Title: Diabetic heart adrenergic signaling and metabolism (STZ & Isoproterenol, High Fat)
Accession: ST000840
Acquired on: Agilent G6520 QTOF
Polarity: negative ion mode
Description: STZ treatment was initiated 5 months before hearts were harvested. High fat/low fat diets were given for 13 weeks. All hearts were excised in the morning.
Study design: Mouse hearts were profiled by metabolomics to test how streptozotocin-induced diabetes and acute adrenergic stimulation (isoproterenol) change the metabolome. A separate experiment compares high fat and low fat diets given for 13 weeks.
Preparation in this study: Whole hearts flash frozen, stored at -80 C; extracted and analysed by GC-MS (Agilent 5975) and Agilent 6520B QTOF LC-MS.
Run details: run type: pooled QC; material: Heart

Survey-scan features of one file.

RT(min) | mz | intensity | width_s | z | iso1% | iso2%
2.13 | 213.115 | 1.6e3 | 13 | - | - | -
2.13 | 221.039 | 1.3e3 | 11 | - | - | -
2.13 | 359.100 | 1.2e3 | 15 | - | - | -
2.13 | 91.015 | 9.1e2 | 10 | - | - | -
2.13 | 718.194 | 9.1e2 | 6 | - | - | -
2.15 | 701.555 | 3.8e3 | 10 | - | - | -
2.15 | 727.539 | 3.6e3 | 23 | - | - | -
2.15 | 222.087 | 3.3e3 | 16 | - | - | -
2.15 | 108.989 | 2.7e3 | 22 | - | - | -
2.15 | 509.335 | 2.4e3 | 15 | 1 | 40 | -
2.15 | 263.104 | 2.3e3 | 6 | - | - | -
2.15 | 728.552 | 2.0e3 | 26 | - | - | -
2.15 | 247.030 | 1.2e3 | 13 | - | - | -
2.15 | 269.041 | 1.2e3 | 9 | - | - | -
2.15 | 362.264 | 1.1e3 | 8 | - | - | -
2.15 | 256.046 | 8.9e2 | 13 | - | - | -
2.15 | 143.037 | 8.5e2 | 12 | - | - | -
2.16 | 771.609 | 4.1e3 | 14 | - | - | -
2.16 | 879.559 | 3.5e3 | 12 | - | - | -
2.16 | 905.574 | 3.4e3 | 12 | 1 | 65 | 104
2.16 | 797.622 | 3.0e3 | 4 | - | - | -
2.16 | 881.555 | 3.0e3 | 12 | 1 | 60 | -
2.16 | 825.583 | 2.9e3 | 14 | - | - | -
2.16 | 260.059 | 2.8e3 | 16 | - | - | -
2.16 | 880.549 | 2.3e3 | 11 | - | - | -
2.16 | 302.052 | 2.1e3 | 16 | - | - | -
2.16 | 798.603 | 1.6e3 | 4 | - | - | -
2.16 | 229.037 | 1.1e3 | 11 | - | - | -
2.16 | 939.512 | 9.0e2 | 11 | - | - | -
2.16 | 442.245 | 8.8e2 | 9 | - | - | -
2.16 | 937.513 | 8.5e2 | 10 | - | - | -
2.16 | 659.352 | 8.5e2 | 16 | - | - | -
2.18 | 447.306 | 3.3e3 | 9 | - | - | -
2.18 | 651.451 | 1.9e3 | 4 | - | - | -
2.18 | 1015.188 | 1.7e3 | 13 | - | - | -
2.18 | 404.293 | 1.4e3 | 9 | - | - | -
2.18 | 611.376 | 1.3e3 | 6 | - | - | -
2.18 | 794.529 | 1.1e3 | 6 | 1 | 60 | 92
2.18 | 1170.210 | 1.1e3 | 11 | - | - | -
2.18 | 569.340 | 1.0e3 | 6 | - | - | -
2.18 | 179.046 | 9.2e2 | 7 | - | - | -
2.18 | 259.068 | 8.5e2 | 12 | - | - | -
2.20 | 587.300 | 4.9e3 | 15 | - | - | -
2.20 | 1163.220 | 4.6e3 | 12 | - | - | -
2.20 | 589.296 | 3.6e3 | 12 | - | - | -
2.20 | 601.439 | 3.1e3 | 8 | - | - | -
2.20 | 423.293 | 1.7e3 | 12 | - | - | -
2.20 | 253.065 | 1.7e3 | 10 | - | - | -
2.20 | 750.526 | 1.6e3 | 11 | - | - | -
2.20 | 806.570 | 1.6e3 | 10 | 1 | 53 | -
2.20 | 417.261 | 1.5e3 | 6 | - | - | -
2.20 | 836.605 | 1.4e3 | 5 | 1 | 55 | -
2.20 | 613.396 | 1.4e3 | 8 | - | - | -
2.20 | 519.240 | 1.1e3 | 8 | - | - | -
2.20 | 831.598 | 9.3e2 | 10 | - | - | -
2.20 | 965.531 | 9.0e2 | 8 | 1 | 74 | -
2.21 | 603.452 | 3.2e3 | 9 | 1 | 45 | 38
2.21 | 702.566 | 2.2e3 | 17 | - | - | -
2.21 | 754.532 | 2.2e3 | 12 | - | - | -
2.21 | 1017.186 | 2.1e3 | 13 | 1 | 83 | 63
2.21 | 105.031 | 1.6e3 | 11 | - | - | -
2.21 | 614.502 | 1.5e3 | 13 | - | - | -
2.21 | 737.315 | 1.3e3 | 11 | - | - | -
2.21 | 745.896 | 1.1e3 | 11 | - | - | -
2.21 | 616.497 | 9.5e2 | 11 | - | - | -
2.21 | 466.156 | 9.2e2 | 11 | - | - | -
2.23 | 955.188 | 3.8e3 | 10 | - | - | -
2.23 | 832.608 | 3.1e3 | 14 | 1 | 62 | 49
2.23 | 675.518 | 2.8e3 | 12 | - | - | -
2.23 | 445.348 | 2.8e3 | 8 | 1 | 30 | -
2.23 | 755.518 | 2.6e3 | 14 | 1 | 53 | 43
2.23 | 959.176 | 2.3e3 | 10 | 1 | 50 | 28
2.23 | 1091.202 | 2.2e3 | 12 | 1 | 76 | 54
2.23 | 698.561 | 2.0e3 | 13 | - | - | -
2.23 | 1089.207 | 1.6e3 | 13 | 1 | 97 | -
2.23 | 943.169 | 1.6e3 | 9 | 1 | 56 | -
2.23 | 435.304 | 1.4e3 | 9 | - | - | -
2.23 | 672.544 | 1.4e3 | 12 | - | - | -
2.23 | 826.574 | 1.3e3 | 12 | - | - | -
2.23 | 646.525 | 1.2e3 | 9 | - | - | -
2.23 | 233.141 | 1.1e3 | 5 | - | - | -
2.23 | 280.033 | 1.1e3 | 13 | - | - | -
2.23 | 942.173 | 1.1e3 | 9 | - | - | -
2.23 | 941.173 | 1.1e3 | 10 | - | - | -
2.23 | 199.027 | 1.1e3 | 12 | - | - | -
2.23 | 993.917 | 8.9e2 | 11 | - | - | -
2.25 | 674.556 | 2.7e3 | 14 | - | - | -
2.25 | 449.309 | 1.8e3 | 10 | - | - | -
2.25 | 676.531 | 1.7e3 | 7 | - | - | -
2.25 | 827.549 | 1.4e3 | 11 | 1 | 73 | -
2.25 | 705.536 | 1.2e3 | 5 | - | - | -
2.25 | 739.315 | 1.0e3 | 9 | - | - | -
2.25 | 591.307 | 1.0e3 | 8 | - | - | -
2.25 | 691.950 | 1.0e3 | 32 | - | - | -
2.25 | 715.568 | 9.9e2 | 14 | - | - | -
2.26 | 681.514 | 4.8e3 | 14 | - | - | -
2.26 | 632.472 | 2.7e3 | 7 | - | - | -
2.26 | 243.050 | 2.4e3 | 16 | - | - | -
2.26 | 1077.168 | 1.9e3 | 12 | 1 | 73 | 52
2.26 | 240.047 | 1.8e3 | 4 | - | - | -
2.26 | 1075.179 | 1.6e3 | 6 | 1 | 85 | -
2.26 | 1121.980 | 1.6e3 | 21 | - | - | -
2.26 | 737.520 | 1.5e3 | 13 | 1 | 59 | 82
2.26 | 517.129 | 1.1e3 | 5 | - | - | -
2.26 | 824.949 | 9.6e2 | 9 | - | - | -
2.28 | 709.916 | 4.7e3 | 16 | - | - | -
2.28 | 668.549 | 4.0e3 | 12 | 1 | 48 | 48
2.28 | 281.025 | 2.6e3 | 14 | - | - | -
2.28 | 991.919 | 2.2e3 | 16 | - | - | -
2.28 | 1159.951 | 2.1e3 | 14 | 1 | 29 | -
2.28 | 804.580 | 1.7e3 | 18 | - | - | -
2.28 | 1016.186 | 1.7e3 | 13 | - | - | -
2.28 | 862.622 | 1.7e3 | 13 | - | - | -
2.28 | 830.587 | 1.6e3 | 13 | - | - | -
2.28 | 607.363 | 1.3e3 | 7 | - | - | -
2.28 | 616.505 | 1.0e3 | 9 | - | - | -
2.28 | 475.335 | 9.4e2 | 8 | - | - | -
2.28 | 739.310 | 9.3e2 | 10 | - | - | -
2.28 | 716.574 | 8.9e2 | 12 | - | - | -
2.28 | 615.874 | 8.6e2 | 8 | - | - | -
2.30 | 642.543 | 4.2e3 | 18 | 1 | 56 | 36
2.30 | 841.936 | 3.7e3 | 17 | 1 | 23 | -
2.30 | 682.531 | 2.3e3 | 14 | - | - | -
2.30 | 711.912 | 1.9e3 | 16 | - | - | -
2.30 | 581.330 | 1.7e3 | 8 | - | - | -
2.30 | 449.318 | 1.6e3 | 5 | - | - | -
2.30 | 712.606 | 1.1e3 | 13 | - | - | -
2.30 | 613.877 | 9.9e2 | 15 | - | - | -
2.30 | 714.583 | 9.5e2 | 11 | - | - | -
2.30 | 749.549 | 9.5e2 | 11 | - | - | -
2.31 | 321.061 | 3.7e3 | 8 | 1 | 29 | -
2.31 | 751.538 | 3.5e3 | 14 | 1 | 73 | 89
2.31 | 515.131 | 1.9e3 | 4 | 1 | 49 | -
2.31 | 593.323 | 1.3e3 | 22 | - | - | -
2.31 | 397.074 | 1.2e3 | 10 | - | - | -
2.31 | 699.558 | 1.2e3 | 11 | - | - | -
2.31 | 794.521 | 9.7e2 | 6 | - | - | -
2.31 | 829.547 | 9.4e2 | 11 | - | - | -
2.31 | 877.917 | 9.0e2 | 16 | - | - | -
2.31 | 248.959 | 8.6e2 | 6 | - | - | -
2.33 | 635.184 | 3.9e3 | 13 | 1 | 51 | 54
2.33 | 1009.971 | 1.2e3 | 23 | - | - | -
2.33 | 501.078 | 1.2e3 | 7 | - | - | -
2.33 | 537.252 | 1.2e3 | 11 | - | - | -
2.33 | 938.958 | 1.2e3 | 30 | - | - | -
2.33 | 149.994 | 1.0e3 | 8 | - | - | -
2.35 | 660.235 | 3.7e3 | 4 | - | - | -
2.35 | 264.147 | 2.6e3 | 6 | - | - | -
2.36 | 863.534 | 2.2e3 | 16 | - | - | -
2.36 | 519.092 | 2.1e3 | 7 | - | - | -
2.36 | 333.095 | 1.6e3 | 6 | - | - | -
2.36 | 205.026 | 1.3e3 | 5 | - | - | -
2.36 | 521.087 | 1.2e3 | 4 | - | - | -
2.36 | 217.107 | 8.5e2 | 7 | - | - | -
2.38 | 331.252 | 4.4e3 | 6 | 1 | 28 | -
2.38 | 1172.603 | 3.3e3 | 4 | - | - | -
2.38 | 701.539 | 1.7e3 | 29 | - | - | -
2.38 | 329.237 | 1.4e3 | 6 | - | - | -
2.38 | 625.361 | 9.8e2 | 6 | - | - | -
2.38 | 563.286 | 9.1e2 | 14 | - | - | -
2.40 | 1002.547 | 4.3e3 | 6 | - | - | -
2.40 | 514.281 | 4.2e3 | 8 | - | - | -
2.40 | 1194.639 | 3.9e3 | 3 | 1 | 64 | -
2.40 | 253.204 | 3.8e3 | 5 | - | - | -
2.40 | 574.294 | 3.6e3 | 6 | - | - | -
2.40 | 1062.548 | 3.3e3 | 5 | - | - | -
2.40 | 495.215 | 3.3e3 | 6 | - | - | -
2.40 | 551.287 | 3.0e3 | 6 | - | - | -
2.40 | 511.198 | 2.8e3 | 7 | - | - | -
2.40 | 1024.534 | 2.6e3 | 4 | - | - | -
2.40 | 225.174 | 2.5e3 | 5 | - | - | -
2.40 | 489.211 | 2.5e3 | 9 | - | - | -
2.40 | 1016.559 | 2.1e3 | 7 | 1 | 54 | -
2.40 | 1038.549 | 1.8e3 | 6 | - | - | -
2.40 | 289.045 | 1.6e3 | 5 | - | - | -
2.40 | 708.324 | 1.6e3 | 6 | - | - | -
2.40 | 413.271 | 1.5e3 | 8 | - | - | -
2.40 | 271.087 | 1.4e3 | 13 | - | - | -
2.40 | 472.194 | 1.4e3 | 5 | - | - | -
2.40 | 642.320 | 1.3e3 | 7 | - | - | -
2.40 | 623.374 | 1.2e3 | 10 | - | - | -
2.40 | 487.194 | 1.1e3 | 6 | - | - | -
2.40 | 476.293 | 1.1e3 | 6 | - | - | -
2.40 | 774.529 | 1.0e3 | 5 | - | - | -
2.40 | 449.246 | 1.0e3 | 5 | - | - | -
2.40 | 145.005 | 9.6e2 | 7 | - | - | -
2.41 | 567.309 | 4.9e3 | 5 | - | - | -
2.41 | 990.548 | 4.3e3 | 7 | 1 | 69 | 42
2.41 | 1018.579 | 4.1e3 | 7 | 1 | 58 | 35
2.41 | 518.301 | 4.0e3 | 9 | - | - | -
2.41 | 500.338 | 4.0e3 | 6 | 1 | 28 | -
2.41 | 520.318 | 3.6e3 | 8 | 1 | 28 | -
2.41 | 224.057 | 3.5e3 | 9 | - | - | -
2.41 | 564.331 | 3.4e3 | 6 | - | - | -
2.41 | 1000.534 | 3.3e3 | 7 | 1 | 67 | -
2.41 | 980.560 | 3.2e3 | 6 | 1 | 42 | 34
2.41 | 576.306 | 3.2e3 | 9 | - | - | -
2.41 | 498.323 | 3.0e3 | 5 | 1 | 38 | -
2.41 | 1014.548 | 2.3e3 | 6 | - | - | -
2.41 | 242.069 | 2.1e3 | 8 | - | - | -
2.41 | 864.533 | 1.7e3 | 9 | - | - | -
2.41 | 750.517 | 1.5e3 | 10 | - | - | -
2.41 | 822.578 | 1.5e3 | 4 | - | - | -
2.41 | 776.543 | 1.4e3 | 6 | - | - | -
2.41 | 299.244 | 1.3e3 | 7 | - | - | -
2.41 | 474.305 | 1.2e3 | 5 | - | - | -
2.41 | 187.076 | 8.6e2 | 10 | - | - | -
2.43 | 930.549 | 4.2e3 | 8 | 1 | 48 | -
2.43 | 608.361 | 4.1e3 | 5 | - | - | -
2.43 | 550.293 | 3.9e3 | 8 | - | - | -
2.43 | 1103.674 | 3.9e3 | 6 | 1 | 48 | -
2.43 | 952.534 | 3.3e3 | 8 | 1 | 52 | -
2.43 | 607.338 | 3.2e3 | 6 | - | - | -
2.43 | 1074.631 | 3.0e3 | 6 | - | - | -
2.43 | 124.993 | 2.6e3 | 9 | - | - | -
2.43 | 954.549 | 2.5e3 | 8 | 1 | 48 | -
2.43 | 393.226 | 2.3e3 | 6 | - | - | -
2.43 | 942.552 | 2.2e3 | 9 | 1 | 50 | -
2.43 | 636.327 | 1.9e3 | 7 | - | - | -
2.43 | 478.290 | 1.8e3 | 9 | - | - | -
2.43 | 966.551 | 1.6e3 | 7 | 1 | 64 | 81
2.43 | 488.258 | 1.6e3 | 5 | - | - | -
2.43 | 125.026 | 1.5e3 | 14 | - | - | -
2.43 | 678.328 | 1.4e3 | 8 | - | - | -
2.43 | 503.269 | 1.4e3 | 8 | - | - | -
2.43 | 994.577 | 1.4e3 | 7 | - | - | -
2.43 | 546.289 | 1.1e3 | 10 | - | - | -
2.43 | 647.424 | 9.8e2 | 7 | - | - | -
2.45 | 180.009 | 4.9e3 | 9 | - | - | -
2.45 | 958.580 | 4.6e3 | 8 | 1 | 52 | -
2.45 | 496.260 | 4.5e3 | 8 | - | - | -
2.45 | 468.229 | 4.3e3 | 9 | - | - | -
2.45 | 928.534 | 4.3e3 | 7 | 1 | 58 | -
2.45 | 460.237 | 3.9e3 | 11 | - | - | -
2.45 | 570.322 | 3.8e3 | 10 | 1 | 36 | -
2.45 | 871.656 | 3.7e3 | 34 | 1 | 66 | 60
2.45 | 492.285 | 3.6e3 | 10 | 1 | 36 | -
2.45 | 269.200 | 3.4e3 | 7 | - | - | -
2.45 | 479.281 | 3.3e3 | 9 | - | - | -
2.45 | 423.234 | 2.7e3 | 8 | - | - | -
2.45 | 267.184 | 2.3e3 | 7 | - | - | -
2.45 | 271.215 | 2.3e3 | 9 | - | - | -
2.45 | 970.577 | 2.2e3 | 7 | 1 | 70 | -
2.45 | 944.565 | 2.1e3 | 7 | 1 | 50 | -
2.45 | 296.068 | 1.9e3 | 9 | - | - | -
2.45 | 1052.615 | 1.9e3 | 9 | - | - | -
2.45 | 614.295 | 1.9e3 | 7 | - | - | -
2.45 | 497.251 | 1.7e3 | 4 | - | - | -
2.45 | 972.592 | 1.6e3 | 8 | 1 | 51 | -
2.45 | 526.290 | 1.6e3 | 9 | - | - | -
2.45 | 472.307 | 1.3e3 | 5 | - | - | -
2.45 | 78.954 | 1.3e3 | 8 | - | - | -
2.45 | 444.276 | 1.2e3 | 5 | - | - | -
2.45 | 778.556 | 1.1e3 | 7 | - | - | -
2.45 | 916.554 | 1.1e3 | 5 | - | - | -
2.45 | 502.264 | 1.0e3 | 9 | - | - | -
2.46 | 590.288 | 4.4e3 | 9 | 1 | 35 | -
2.46 | 974.609 | 3.7e3 | 6 | 1 | 59 | -
2.46 | 1025.592 | 3.6e3 | 10 | 1 | 74 | 58
2.46 | 241.070 | 3.3e3 | 9 | - | - | -
2.46 | 918.550 | 3.3e3 | 7 | 1 | 58 | 24
2.46 | 241.169 | 3.0e3 | 7 | - | - | -
2.46 | 356.086 | 2.1e3 | 7 | - | - | -
2.46 | 451.263 | 2.0e3 | 8 | - | - | -
2.46 | 243.183 | 2.0e3 | 5 | - | - | -
2.46 | 419.240 | 1.9e3 | 8 | - | - | -
2.46 | 332.045 | 1.8e3 | 13 | - | - | -
2.46 | 466.290 | 1.5e3 | 7 | - | - | -
2.46 | 991.910 | 9.0e2 | 9 | - | - | -
2.46 | 434.963 | 8.9e2 | 4 | - | - | -
2.46 | 448.254 | 8.6e2 | 6 | - | - | -
2.48 | 610.379 | 3.6e3 | 6 | 1 | 39 | -
2.48 | 634.360 | 3.4e3 | 8 | 1 | 41 | -
2.48 | 430.961 | 1.6e3 | 17 | - | - | -
2.48 | 432.965 | 1.6e3 | 7 | - | - | -
2.48 | 545.284 | 1.0e3 | 9 | - | - | -
2.50 | 431.200 | 4.5e3 | 8 | 1 | 27 | -
2.50 | 618.318 | 4.3e3 | 8 | 1 | 49 | -
2.50 | 239.153 | 2.0e3 | 9 | - | - | -
2.50 | 332.041 | 2.0e3 | 10 | - | - | -
2.50 | 485.245 | 1.8e3 | 10 | - | - | -
2.50 | 473.243 | 1.4e3 | 8 | - | - | -
2.50 | 445.215 | 1.3e3 | 5 | - | - | -
2.50 | 455.198 | 1.1e3 | 5 | - | - | -
2.50 | 202.096 | 9.8e2 | 12 | - | - | -
2.51 | 495.204 | 3.5e3 | 8 | - | - | -
2.51 | 467.176 | 2.6e3 | 8 | - | - | -
2.51 | 521.220 | 2.5e3 | 7 | - | - | -
2.51 | 215.153 | 2.0e3 | 7 | - | - | -
2.51 | 493.191 | 2.0e3 | 13 | - | - | -
2.51 | 588.242 | 1.8e3 | 6 | 1 | 46 | -
2.53 | 616.271 | 2.5e3 | 6 | 1 | 33 | -
2.55 | 263.031 | 2.9e3 | 13 | - | - | -
2.55 | 880.533 | 1.5e3 | 20 | 1 | 63 | 64
2.55 | 191.063 | 1.0e3 | 21 | - | - | -
2.55 | 794.920 | 1.0e3 | 19 | - | - | -
2.56 | 187.123 | 2.4e3 | 8 | - | - | -
2.56 | 823.595 | 1.7e3 | 27 | - | - | -
2.56 | 132.992 | 1.4e3 | 9 | - | - | -
2.56 | 227.056 | 1.1e3 | 14 | - | - | -
2.56 | 135.886 | 8.9e2 | 15 | - | - | -
2.58 | 136.883 | 2.3e3 | 17 | - | - | -
2.58 | 874.645 | 1.4e3 | 27 | - | - | -
2.58 | 480.952 | 8.6e2 | 8 | - | - | -
2.60 | 726.540 | 3.3e3 | 23 | 1 | 54 | -
2.60 | 700.537 | 2.5e3 | 33 | - | - | -
2.60 | 849.615 | 2.0e3 | 28 | 1 | 59 | -
2.60 | 122.960 | 1.2e3 | 18 | - | - | -
2.60 | 505.174 | 1.1e3 | 5 | - | - | -
2.60 | 894.911 | 8.9e2 | 14 | - | - | -
2.61 | 265.029 | 2.0e3 | 16 | - | - | -
2.61 | 289.048 | 1.3e3 | 18 | - | - | -
2.61 | 863.516 | 1.0e3 | 4 | - | - | -
2.61 | 636.200 | 1.0e3 | 13 | - | - | -
2.63 | 112.042 | 1.9e3 | 24 | - | - | -
2.63 | 116.955 | 1.5e3 | 20 | - | - | -
2.63 | 818.486 | 9.1e2 | 14 | - | - | -
2.65 | 172.948 | 2.1e3 | 30 | - | - | -
2.65 | 818.499 | 1.1e3 | 15 | - | - | -
2.65 | 380.957 | 1.0e3 | 11 | - | - | -
2.66 | 301.006 | 2.0e3 | 14 | - | - | -
2.66 | 822.592 | 1.9e3 | 21 | - | - | -
2.66 | 836.485 | 1.4e3 | 19 | - | - | -
2.66 | 322.980 | 1.4e3 | 15 | - | - | -
2.66 | 213.115 | 1.3e3 | 5 | - | - | -
2.66 | 255.077 | 1.1e3 | 9 | - | - | -
2.66 | 258.910 | 8.9e2 | 17 | - | - | -
2.68 | 154.938 | 1.3e3 | 30 | - | - | -
2.68 | 860.510 | 1.1e3 | 19 | - | - | -
2.68 | 159.093 | 9.1e2 | 10 | - | - | -
2.68 | 519.098 | 8.9e2 | 13 | - | - | -
2.70 | 848.615 | 2.7e3 | 22 | - | - | -
2.70 | 810.471 | 1.6e3 | 12 | 1 | 52 | -
2.70 | 154.936 | 1.5e3 | 18 | - | - | -
2.70 | 854.490 | 1.2e3 | 22 | 1 | 45 | -
2.70 | 820.506 | 1.2e3 | 17 | - | - | -
2.70 | 852.477 | 9.7e2 | 14 | - | - | -
2.70 | 411.092 | 9.6e2 | 8 | - | - | -
2.71 | 514.271 | 1.6e3 | 7 | 1 | 49 | -
2.71 | 826.465 | 1.0e3 | 8 | 1 | 70 | -
2.73 | 200.045 | 1.8e3 | 27 | - | - | -
2.73 | 837.483 | 1.0e3 | 11 | - | - | -
2.74 | 862.489 | 3.4e3 | 13 | 1 | 64 | -
2.74 | 258.059 | 1.5e3 | 25 | - | - | -
2.74 | 518.125 | 1.1e3 | 13 | - | - | -
2.74 | 283.096 | 8.8e2 | 10 | - | - | -
2.74 | 168.973 | 8.8e2 | 19 | - | - | -
2.76 | 887.526 | 2.5e3 | 19 | - | - | -
2.76 | 304.049 | 2.3e3 | 33 | - | - | -
2.76 | 401.083 | 2.2e3 | 13 | - | - | -
2.76 | 856.502 | 1.4e3 | 24 | - | - | -
2.78 | 110.018 | 2.7e3 | 30 | - | - | -
2.78 | 193.060 | 2.0e3 | 41 | - | - | -
2.78 | 495.098 | 1.7e3 | 11 | - | - | -
2.78 | 303.050 | 1.2e3 | 28 | - | - | -
2.78 | 870.484 | 9.1e2 | 17 | - | - | -
2.79 | 794.476 | 1.3e3 | 14 | 1 | 60 | -
2.79 | 656.144 | 9.2e2 | 10 | - | - | -
2.81 | 886.523 | 4.4e3 | 15 | - | - | -
2.81 | 598.188 | 4.1e3 | 13 | - | - | -
2.81 | 640.173 | 3.2e3 | 10 | 1 | 36 | 74
2.81 | 600.196 | 3.0e3 | 13 | - | - | -
2.81 | 599.202 | 2.0e3 | 17 | - | - | -
2.81 | 1019.569 | 1.1e3 | 14 | 1 | 60 | -
2.81 | 658.149 | 1.0e3 | 9 | - | - | -
2.83 | 1129.465 | 1.7e3 | 8 | 1 | 57 | 60
2.83 | 594.196 | 1.1e3 | 14 | - | - | -
2.84 | 606.256 | 4.8e3 | 10 | 1 | 34 | -
2.84 | 578.229 | 4.7e3 | 9 | 1 | 34 | -
2.84 | 329.232 | 3.8e3 | 10 | - | - | -
2.84 | 214.037 | 2.7e3 | 13 | - | - | -
2.84 | 604.198 | 2.4e3 | 11 | 1 | 37 | -
2.84 | 552.289 | 1.4e3 | 6 | - | - | -
2.84 | 309.206 | 1.0e3 | 8 | - | - | -
2.86 | 1047.519 | 3.2e3 | 7 | 1 | 58 | -
2.86 | 520.231 | 1.7e3 | 7 | - | - | -
2.86 | 1087.480 | 1.6e3 | 11 | 1 | 68 | -
2.86 | 562.223 | 1.4e3 | 4 | - | - | -
2.86 | 576.192 | 1.3e3 | 8 | - | - | -
2.86 | 601.202 | 1.1e3 | 10 | - | - | -
2.86 | 271.080 | 9.8e2 | 6 | - | - | -
2.88 | 558.215 | 4.1e3 | 17 | 1 | 29 | 97
2.88 | 1009.534 | 1.4e3 | 5 | 1 | 57 | -
2.88 | 576.200 | 1.2e3 | 12 | - | - | -
2.88 | 253.079 | 1.1e3 | 47 | - | - | -
2.88 | 985.546 | 1.1e3 | 11 | - | - | -
2.88 | 146.019 | 9.8e2 | 59 | - | - | -
2.89 | 326.094 | 3.8e3 | 29 | - | - | -
2.89 | 987.548 | 3.3e3 | 9 | 1 | 61 | -
2.89 | 968.461 | 1.3e3 | 8 | 1 | 60 | -
2.89 | 614.428 | 9.0e2 | 22 | - | - | -
2.91 | 1001.527 | 4.3e3 | 10 | 1 | 60 | -
2.91 | 266.076 | 2.6e3 | 29 | 1 | 20 | -
2.91 | 759.538 | 2.1e3 | 20 | 1 | 51 | -
2.91 | 1023.511 | 1.6e3 | 12 | 1 | 57 | -
2.91 | 735.496 | 1.3e3 | 19 | - | - | -
2.91 | 985.530 | 1.2e3 | 7 | 1 | 60 | -
2.91 | 946.480 | 1.2e3 | 5 | - | - | -
2.91 | 544.285 | 9.4e2 | 26 | - | - | -
2.93 | 504.287 | 3.7e3 | 14 | 1 | 28 | -
